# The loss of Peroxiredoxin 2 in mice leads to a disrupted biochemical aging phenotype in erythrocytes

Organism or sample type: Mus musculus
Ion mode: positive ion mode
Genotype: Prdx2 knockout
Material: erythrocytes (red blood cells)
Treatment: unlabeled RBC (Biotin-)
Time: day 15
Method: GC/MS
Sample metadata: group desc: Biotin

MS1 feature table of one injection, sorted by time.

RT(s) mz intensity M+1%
1064 179.0 6.5e4 -
1065 149.1 8.7e4 -
1065 253.1 6.1e4 -
1065 74.1 1.8e5 -
1065 72.2 1.2e5 -
1065 279.4 9.8e4 -
1066 326.1 9.1e4 -
1066 248.8 6.6e4 -
1066 269.1 6.1e4 -
1067 325.0 1.3e5 -
1068 132.4 1.0e5 -
1068 130.9 6.9e4 -
1068 190.5 1.1e5 -
1068 415.1 9.4e4 -
1068 146.1 7.8e4 -
1068 96.8 7.1e4 -
1068 161.0 9.1e4 -
1068 204.5 1.1e5 -
1068 77.2 7.7e4 -
1069 280.6 2.4e5 -
1069 145.4 7.2e4 -
1069 116.9 7.0e4 -
1070 267.3 9.6e4 -
1070 221.3 1.2e5 -
1070 118.9 8.5e4 -
1070 357.1 7.2e4 39
1070 205.9 2.3e5 -
1071 328.1 8.6e4 -
1071 416.0 6.3e4 -
1071 95.3 6.3e4 -
1071 249.0 1.0e5 -
1072 132.0 8.6e4 -
1072 329.1 6.3e4 -
1072 96.9 8.7e4 -
1072 72.1 1.7e5 -
1073 264.8 8.9e4 -
1073 119.1 8.6e4 -
1073 503.3 6.7e4 -
1073 325.9 6.7e4 -
1073 325.1 1.4e5 -
